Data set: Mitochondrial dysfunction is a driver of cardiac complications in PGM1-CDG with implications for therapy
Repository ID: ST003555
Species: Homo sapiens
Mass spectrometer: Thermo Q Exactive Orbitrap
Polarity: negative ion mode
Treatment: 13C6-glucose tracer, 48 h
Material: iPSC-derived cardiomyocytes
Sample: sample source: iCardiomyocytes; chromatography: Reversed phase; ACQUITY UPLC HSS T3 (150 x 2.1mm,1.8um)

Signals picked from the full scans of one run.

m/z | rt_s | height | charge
228.804 | 541 | 1.3e6 | -
238.801 | 541 | 9.1e5 | -
238.796 | 541 | 7.0e5 | -
274.887 | 541 | 5.2e5 | -
91.031 | 542 | 1.3e7 | 1
336.887 | 542 | 7.4e5 | -
203.067 | 542 | 7.3e5 | -
434.864 | 542 | 4.8e5 | -
197.808 | 543 | 1.6e7 | 1
195.811 | 543 | 1.2e7 | 1
130.008 | 543 | 6.7e6 | -
119.035 | 543 | 6.5e6 | -
164.012 | 543 | 5.1e6 | -
255.891 | 543 | 2.6e6 | -
201.802 | 543 | 1.6e6 | -
252.891 | 543 | 1.6e6 | -
253.890 | 543 | 1.5e6 | -
249.892 | 543 | 1.4e6 | -
125.001 | 543 | 1.1e6 | 1
251.890 | 543 | 1.1e6 | -
254.891 | 543 | 9.9e5 | -
127.008 | 543 | 8.3e5 | 1
257.888 | 543 | 8.3e5 | -
257.893 | 543 | 8.1e5 | -
193.816 | 543 | 8.0e5 | -
255.887 | 543 | 5.6e5 | -
91.778 | 543 | 5.5e5 | -
254.888 | 543 | 5.3e5 | -
141.017 | 543 | 2.5e6 | -
196.895 | 544 | 3.8e6 | -
399.948 | 544 | 1.7e6 | 1
151.990 | 544 | 8.6e5 | -
182.066 | 545 | 3.1e6 | 1
149.993 | 545 | 2.8e6 | -
249.988 | 545 | 6.7e5 | -
184.073 | 545 | 2.0e6 | -
91.778 | 545 | 7.9e5 | -
92.292 | 545 | 7.3e5 | -
74.024 | 545 | 5.2e5 | -
174.038 | 546 | 4.4e6 | -
206.055 | 546 | 1.8e6 | -
92.293 | 546 | 6.3e5 | -
90.028 | 547 | 5.1e6 | 1
90.019 | 547 | 1.6e6 | -
129.032 | 547 | 8.0e5 | -
204.048 | 547 | 3.3e6 | 1
87.009 | 547 | 2.4e6 | -
259.022 | 547 | 2.1e6 | -
103.040 | 548 | 3.0e6 | -
136.893 | 548 | 8.7e5 | -
144.046 | 548 | 5.3e5 | -
115.921 | 548 | 8.0e6 | -
121.030 | 548 | 3.3e6 | -
223.032 | 548 | 5.3e5 | -
334.037 | 548 | 5.3e5 | -
206.055 | 549 | 1.8e6 | -
203.083 | 549 | 1.7e6 | 1
335.035 | 549 | 4.8e5 | -
116.929 | 550 | 1.1e7 | -
221.077 | 550 | 9.4e6 | 1
174.038 | 550 | 6.1e6 | -
130.042 | 550 | 3.9e6 | -
240.996 | 550 | 7.6e5 | -
228.960 | 551 | 1.4e6 | -
127.614 | 551 | 6.2e5 | -
241.994 | 551 | 5.5e5 | -
119.035 | 551 | 6.3e6 | -
227.961 | 552 | 1.5e7 | 1
164.012 | 552 | 5.8e6 | -
166.009 | 552 | 1.7e6 | -
225.966 | 552 | 7.1e5 | -
128.458 | 552 | 6.4e5 | -
355.207 | 552 | 5.1e5 | -
221.077 | 552 | 1.1e7 | 1
78.959 | 552 | 5.9e6 | -
91.778 | 552 | 5.3e5 | -
190.011 | 553 | 1.2e7 | -
187.001 | 553 | 9.1e5 | 1
218.067 | 553 | 7.1e5 | -
257.078 | 553 | 9.4e6 | 1
132.049 | 553 | 1.1e6 | -
99.009 | 553 | 1.1e6 | -
279.935 | 553 | 6.1e5 | -
242.056 | 553 | 5.4e5 | -
220.074 | 553 | 5.2e5 | -
133.052 | 553 | 5.2e5 | -
115.921 | 554 | 1.3e7 | -
188.022 | 554 | 1.8e6 | -
233.924 | 555 | 6.5e5 | -
189.008 | 555 | 5.8e5 | -
243.059 | 555 | 1.0e7 | 1
235.924 | 555 | 1.0e6 | -
127.615 | 555 | 6.8e5 | -
239.927 | 555 | 5.8e5 | -
237.925 | 556 | 1.4e6 | -
208.973 | 556 | 1.0e6 | -
240.049 | 556 | 9.6e5 | 1
231.926 | 556 | 8.4e5 | -
226.012 | 556 | 1.4e7 | 1
174.038 | 556 | 7.8e6 | 1
78.959 | 556 | 7.1e6 | -
207.975 | 556 | 1.4e6 | -
276.996 | 556 | 9.0e5 | -
209.971 | 556 | 6.1e5 | -
141.017 | 557 | 1.6e7 | -
128.038 | 557 | 4.7e6 | -
92.036 | 557 | 2.0e6 | -
128.459 | 557 | 5.6e5 | -
211.042 | 557 | 5.1e5 | -
184.929 | 557 | 5.1e5 | -
279.059 | 557 | 3.4e6 | 1
234.925 | 557 | 1.0e6 | -
236.925 | 557 | 5.8e5 | -
91.031 | 558 | 8.5e6 | -
119.035 | 558 | 7.2e6 | -
247.994 | 558 | 3.6e6 | -
243.976 | 558 | 9.0e5 | -
187.991 | 558 | 7.1e5 | -
244.974 | 558 | 6.0e5 | -
185.994 | 559 | 2.2e6 | -
210.038 | 559 | 6.4e6 | -
224.023 | 559 | 1.7e6 | -
235.974 | 560 | 4.5e6 | -
206.077 | 560 | 1.4e6 | -
238.033 | 560 | 7.8e5 | -
78.959 | 560 | 7.6e6 | -
298.142 | 561 | 7.7e5 | -
171.028 | 561 | 7.2e5 | -
103.040 | 561 | 1.2e7 | -
211.993 | 562 | 3.2e6 | -
218.064 | 562 | 7.2e5 | -
132.030 | 563 | 5.8e5 | -
256.041 | 563 | 5.2e5 | -
171.007 | 564 | 4.4e6 | 1
87.009 | 564 | 1.3e7 | -
236.971 | 564 | 3.8e6 | -
156.925 | 564 | 6.3e5 | -
271.993 | 564 | 5.3e5 | -
155.002 | 565 | 7.9e6 | -
121.030 | 565 | 4.0e6 | -
194.095 | 565 | 2.2e6 | -
99.009 | 565 | 9.7e5 | -
140.012 | 565 | 7.6e5 | -
256.019 | 565 | 6.6e5 | -
202.033 | 565 | 1.5e6 | -
213.908 | 565 | 1.1e6 | -
189.864 | 565 | 4.7e5 | -
212.911 | 566 | 7.1e5 | -
210.931 | 566 | 5.5e5 | -
235.974 | 567 | 5.8e6 | -
280.168 | 567 | 7.5e5 | -
306.069 | 567 | 6.9e5 | -
130.944 | 567 | 8.9e6 | -
238.969 | 567 | 5.6e5 | -
210.090 | 567 | 4.7e5 | -
178.973 | 568 | 5.3e6 | -
117.929 | 568 | 4.8e6 | -
100.934 | 568 | 4.5e6 | -
101.024 | 568 | 3.8e6 | -
309.086 | 568 | 3.0e6 | -
154.928 | 568 | 1.9e6 | -
211.929 | 568 | 8.4e5 | -
196.092 | 568 | 7.5e5 | -
158.939 | 568 | 6.5e5 | -
300.127 | 568 | 1.4e6 | -
156.991 | 568 | 1.3e6 | -
208.950 | 568 | 8.4e5 | -
234.976 | 569 | 1.0e7 | 1
217.003 | 569 | 1.6e6 | 1
141.015 | 569 | 1.0e6 | -
174.947 | 569 | 6.8e5 | -
235.974 | 569 | 5.8e6 | 1
317.976 | 569 | 1.0e6 | -
260.976 | 569 | 6.6e5 | -
128.035 | 570 | 1.7e7 | -
307.079 | 571 | 5.0e6 | -
78.919 | 571 | 9.1e5 | -
87.009 | 572 | 1.7e7 | -
155.002 | 572 | 8.7e6 | -
316.978 | 572 | 7.3e5 | -
271.940 | 572 | 6.7e5 | -
80.917 | 574 | 1.1e6 | -
103.040 | 575 | 1.4e7 | -
172.001 | 575 | 6.3e5 | -
307.079 | 576 | 1.1e7 | -
169.062 | 578 | 5.5e5 | -
307.079 | 579 | 1.4e7 | -
234.029 | 579 | 1.8e6 | -
426.035 | 580 | 7.4e5 | -
404.053 | 580 | 2.6e6 | 1
329.061 | 580 | 1.3e6 | -
408.067 | 580 | 7.3e5 | 1
333.075 | 580 | 6.8e5 | -
428.042 | 580 | 5.4e5 | -
308.073 | 581 | 3.9e6 | -
220.093 | 581 | 1.6e6 | -
331.068 | 581 | 1.4e6 | -
311.082 | 582 | 7.2e5 | -
105.019 | 582 | 5.9e5 | -
306.067 | 582 | 5.5e5 | -
274.095 | 582 | 5.1e5 | -
304.060 | 582 | 5.0e5 | -
312.096 | 582 | 3.6e6 | -
406.060 | 582 | 1.9e6 | 1
309.075 | 583 | 6.1e5 | -
406.001 | 583 | 4.7e5 | -
92.975 | 583 | 4.7e5 | -
311.093 | 583 | 8.8e6 | -
328.058 | 583 | 7.3e6 | -
313.100 | 583 | 1.6e6 | -
617.174 | 583 | 8.4e5 | 1
613.161 | 583 | 8.0e5 | 1
272.089 | 583 | 7.5e5 | -
637.149 | 583 | 5.1e5 | 1
330.064 | 584 | 5.3e6 | -
332.071 | 584 | 1.8e6 | -
615.168 | 584 | 1.2e6 | 1
360.123 | 584 | 6.4e5 | 1
307.074 | 584 | 5.8e5 | -
312.085 | 584 | 9.4e5 | -
121.030 | 585 | 4.5e6 | -
110.985 | 587 | 6.8e6 | -
149.056 | 587 | 2.1e6 | 1
192.988 | 587 | 8.7e5 | -
151.063 | 587 | 7.0e5 | -
75.009 | 588 | 3.1e6 | -
130.944 | 588 | 1.1e7 | -
155.002 | 588 | 8.9e6 | -
119.035 | 588 | 8.0e6 | -
101.024 | 588 | 5.0e6 | -
91.031 | 590 | 9.5e5 | -
72.993 | 591 | 1.0e6 | -
100.004 | 591 | 5.2e5 | -
184.986 | 592 | 7.1e5 | -
401.130 | 592 | 5.5e5 | -
155.002 | 593 | 1.0e7 | -
127.001 | 593 | 2.5e6 | -
171.030 | 593 | 2.0e6 | 1
206.968 | 593 | 1.7e6 | -
201.026 | 593 | 1.5e6 | -
240.871 | 593 | 1.4e6 | -
118.927 | 593 | 1.3e6 | -
237.871 | 593 | 8.8e5 | -
202.903 | 593 | 7.6e5 | -
234.872 | 593 | 7.6e5 | -
216.854 | 593 | 7.5e5 | -
158.893 | 593 | 7.3e5 | -
222.999 | 593 | 6.7e5 | -
198.905 | 593 | 6.3e5 | -
242.873 | 593 | 5.3e5 | -
148.053 | 593 | 5.2e5 | -
236.870 | 593 | 4.8e5 | -
130.944 | 593 | 1.1e7 | -
117.929 | 593 | 5.4e6 | -
169.012 | 593 | 5.0e6 | -
185.043 | 593 | 3.7e6 | -
146.046 | 593 | 2.9e6 | -
114.934 | 593 | 2.3e6 | -
162.894 | 593 | 2.1e6 | -
238.870 | 593 | 9.4e5 | -
179.056 | 593 | 6.8e5 | -
116.035 | 593 | 5.9e5 | -
173.046 | 593 | 4.8e5 | -
239.871 | 593 | 4.7e5 | -
122.025 | 594 | 5.2e6 | -
160.062 | 594 | 2.3e6 | 1
296.056 | 594 | 9.2e5 | -
162.068 | 594 | 7.2e5 | -
346.295 | 594 | 5.8e5 | 1
100.934 | 594 | 5.7e6 | -
159.894 | 594 | 1.3e6 | -
144.967 | 594 | 5.4e5 | -
161.914 | 595 | 2.6e6 | -
223.020 | 596 | 2.2e6 | 1
115.920 | 596 | 9.1e5 | -
103.040 | 599 | 1.3e7 | -
161.914 | 599 | 9.8e6 | -
177.012 | 599 | 8.0e5 | -
265.042 | 600 | 1.2e6 | -
143.992 | 601 | 5.4e6 | -
376.208 | 601 | 6.7e5 | -
181.947 | 602 | 1.7e6 | -
188.018 | 602 | 1.3e6 | -
237.950 | 602 | 1.2e6 | -
238.948 | 602 | 5.0e5 | -
239.946 | 602 | 4.9e5 | -
161.914 | 602 | 1.2e7 | -
96.970 | 604 | 1.7e7 | -
130.944 | 605 | 1.0e7 | -
200.859 | 605 | 5.8e5 | -
159.965 | 606 | 1.6e6 | -
130.944 | 606 | 1.0e7 | -
133.992 | 606 | 2.8e6 | -
161.914 | 607 | 1.3e7 | -
171.986 | 607 | 4.2e6 | -
326.193 | 607 | 3.0e6 | -
146.966 | 609 | 1.1e7 | -
124.984 | 609 | 5.4e6 | -
207.879 | 609 | 5.5e5 | -
162.914 | 610 | 1.5e6 | 1
96.970 | 611 | 1.4e7 | -
87.009 | 611 | 1.5e7 | -
159.919 | 611 | 7.3e5 | -
116.929 | 611 | 5.7e5 | -
90.019 | 612 | 9.1e6 | -
130.944 | 612 | 9.6e6 | -
119.035 | 613 | 6.5e6 | -
130.051 | 613 | 2.3e6 | 1
135.068 | 613 | 1.6e6 | -
133.061 | 614 | 2.1e6 | 1
91.051 | 615 | 4.8e5 | -
174.996 | 617 | 3.5e6 | -
130.944 | 619 | 1.2e7 | -
119.035 | 621 | 6.9e6 | -
155.002 | 622 | 8.1e6 | -
200.017 | 622 | 3.4e6 | 1
130.944 | 622 | 1.2e7 | -
172.022 | 622 | 9.0e6 | -
187.996 | 622 | 1.1e6 | -
204.904 | 622 | 1.0e6 | -
254.025 | 622 | 8.5e5 | -
147.978 | 622 | 5.3e5 | -
203.027 | 624 | 4.5e6 | -
672.136 | 624 | 2.7e6 | 1
667.119 | 624 | 2.1e6 | 1
209.978 | 624 | 1.7e6 | -
216.048 | 624 | 1.3e6 | -
110.976 | 624 | 5.6e5 | -
122.025 | 625 | 4.4e6 | -
671.132 | 625 | 5.4e5 | -
92.023 | 625 | 4.7e5 | -
101.024 | 626 | 5.9e6 | -
121.030 | 626 | 4.4e6 | -
116.921 | 626 | 3.5e6 | -
89.016 | 626 | 3.5e6 | 1
111.020 | 626 | 6.2e5 | -
249.145 | 626 | 5.1e5 | -
186.007 | 626 | 9.9e5 | -
155.002 | 628 | 8.5e6 | -
212.075 | 628 | 5.7e6 | -
172.001 | 628 | 4.7e6 | -
90.018 | 629 | 2.1e6 | -
96.969 | 629 | 8.0e5 | -
202.048 | 631 | 4.8e5 | -
92.035 | 632 | 7.4e6 | -
130.944 | 633 | 1.4e7 | -
194.095 | 633 | 1.0e6 | -
142.051 | 633 | 4.8e5 | -
134.047 | 633 | 9.3e5 | -
130.944 | 634 | 1.3e7 | -
100.934 | 635 | 6.8e6 | -
206.968 | 635 | 1.1e6 | -
156.002 | 636 | 5.7e5 | -
201.905 | 637 | 6.6e5 | -
172.001 | 638 | 8.3e6 | -
156.895 | 639 | 1.3e6 | -
254.004 | 640 | 1.2e6 | -
130.944 | 643 | 1.4e7 | -
155.002 | 643 | 1.0e7 | -
100.934 | 643 | 6.9e6 | -
213.038 | 643 | 1.3e6 | -
158.893 | 644 | 8.2e5 | -
130.944 | 645 | 1.3e7 | -
122.025 | 646 | 4.7e6 | -
145.062 | 646 | 1.8e6 | -
136.040 | 646 | 8.3e5 | -
160.893 | 649 | 1.4e6 | -
174.114 | 649 | 1.1e6 | -
161.894 | 649 | 8.4e5 | -
170.015 | 649 | 5.5e5 | -
116.921 | 649 | 3.9e6 | -
164.896 | 649 | 8.2e5 | -
251.015 | 650 | 1.0e6 | -
82.954 | 651 | 6.0e6 | -
84.951 | 651 | 2.1e6 | -
193.082 | 652 | 1.1e6 | -
154.997 | 652 | 5.1e5 | -
96.970 | 653 | 1.6e7 | -
158.893 | 655 | 6.8e5 | -
295.042 | 656 | 5.2e6 | 1
96.970 | 656 | 1.4e7 | -
161.046 | 656 | 4.7e5 | -
130.944 | 657 | 1.4e7 | -
119.035 | 657 | 7.2e6 | -
130.944 | 658 | 1.3e7 | -
169.012 | 659 | 9.7e6 | -
155.002 | 659 | 9.5e6 | -
121.030 | 659 | 4.5e6 | -
197.007 | 659 | 3.8e6 | 1
182.997 | 659 | 8.2e5 | -
158.893 | 661 | 7.1e5 | -
323.028 | 663 | 8.9e5 | -
328.045 | 663 | 8.5e5 | -
96.970 | 670 | 1.2e7 | -
119.035 | 670 | 6.4e6 | -
133.051 | 671 | 1.3e6 | -
166.082 | 671 | 8.9e5 | -
130.944 | 671 | 1.4e7 | -
130.944 | 675 | 1.4e7 | -
246.135 | 675 | 5.1e5 | -
